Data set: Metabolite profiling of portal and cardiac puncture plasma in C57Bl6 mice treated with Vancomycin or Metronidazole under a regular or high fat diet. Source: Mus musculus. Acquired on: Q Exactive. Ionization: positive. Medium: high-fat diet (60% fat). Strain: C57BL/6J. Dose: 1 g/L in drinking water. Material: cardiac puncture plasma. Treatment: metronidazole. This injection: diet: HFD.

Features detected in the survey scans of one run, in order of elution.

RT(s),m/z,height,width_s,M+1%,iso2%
348,214.252,2.2e5,5,15,-
349,228.267,1.8e6,4,16,-
349,593.438,2.7e5,4,28,-
349,270.313,2.0e5,4,19,-
349,195.031,1.9e5,4,-,-
349,182.984,1.4e6,1,-,-
349,342.370,9.0e5,5,23,-
349,173.091,4.6e5,5,8,-
349,162.075,2.2e5,5,-,-
349,141.958,1.0e6,1,-,-
349,172.955,4.3e5,1,-,-
349,184.985,3.6e5,2,-,-
349,259.200,3.5e5,5,-,-
349,166.071,1.3e6,2,-,-
350,340.391,7.7e5,3,23,-
350,515.027,2.7e5,8,-,-
350,98.511,2.3e5,2,-,-
350,186.980,1.7e5,2,-,-
350,139.049,1.2e6,2,-,-
350,372.241,3.8e5,3,30,-
350,593.939,1.9e5,4,-,-
350,388.251,1.5e6,5,19,-
350,683.467,1.9e5,8,67,-
351,358.225,3.2e5,3,24,-
351,515.362,2.0e5,8,-,-
351,621.298,1.8e5,3,30,-
351,568.396,1.8e5,8,82,-
351,166.071,2.4e6,3,6,-
351,603.289,2.5e5,3,36,-
352,139.049,2.1e6,2,6,-
352,258.277,6.7e5,3,18,-
352,272.256,4.6e5,3,19,-
352,188.053,3.1e5,3,-,-
352,173.077,2.7e5,21,-,-
352,337.209,2.0e5,4,26,-
352,245.184,1.0e6,6,-,-
352,242.283,3.2e5,4,21,-
352,473.276,1.7e5,7,-,-
353,312.360,7.6e5,3,22,-
353,102.127,5.6e5,22,-,-
353,200.236,1.6e6,4,15,-
353,186.221,7.2e5,4,12,-
353,244.077,5.3e5,5,-,-
353,300.287,2.9e5,3,21,-
353,203.051,2.8e5,4,-,-
353,328.318,2.2e5,3,22,-
353,472.272,8.3e5,7,-,-
353,318.277,3.8e5,5,24,-
353,549.384,1.8e5,6,-,-
354,169.075,5.4e5,4,12,-
354,198.127,1.9e5,3,22,-
354,314.339,1.8e5,8,25,-
354,302.303,1.7e5,3,-,-
355,348.323,6.5e5,5,26,-
355,430.386,3.5e5,3,31,-
355,549.050,2.1e5,8,-,-
355,226.142,2.0e5,6,-,-
356,570.115,2.3e6,3,26,13
356,323.194,6.8e5,3,21,-
356,560.323,1.9e5,6,33,-
356,284.329,7.7e5,3,22,-
356,144.981,1.7e6,8,-,-
356,230.246,1.2e6,3,16,-
356,216.031,1.0e6,4,9,4
357,231.169,1.6e6,7,-,-
357,331.037,8.2e5,5,-,-
357,615.450,2.9e5,4,42,-
357,617.102,2.0e5,3,24,30
357,402.355,2.2e5,4,-,-
358,369.136,3.0e5,3,16,-
358,529.703,2.4e5,7,-,-
358,615.951,2.1e5,4,-,-
358,182.984,1.3e6,1,-,-
358,110.019,2.4e5,1,-,-
358,141.958,3.8e5,1,-,-
358,288.287,2.0e5,3,16,-
359,102.127,6.1e5,6,-,-
359,172.205,2.6e5,3,14,-
359,278.246,1.8e5,3,23,-
359,339.204,5.5e5,3,23,-
359,474.253,1.7e5,3,24,-
359,460.237,2.5e5,3,16,-
359,320.256,1.9e5,3,-,-
359,320.292,1.9e5,5,-,-
359,314.303,2.7e5,3,21,-
360,182.984,1.8e6,1,-,-
360,141.958,7.3e5,1,-,-
360,172.955,3.5e5,2,-,-
360,150.054,2.9e5,3,-,-
360,87.055,2.9e5,18,-,-
360,626.153,2.8e5,3,-,-
360,110.019,2.6e5,2,-,-
360,218.047,1.2e6,4,-,-
360,509.157,7.5e5,3,21,-
360,129.065,3.3e5,4,-,-
361,282.046,2.2e5,3,-,-
361,245.094,6.8e5,5,-,-
362,182.189,3.4e5,3,-,-
362,630.164,3.2e5,3,46,-
362,467.809,1.2e6,3,11,38
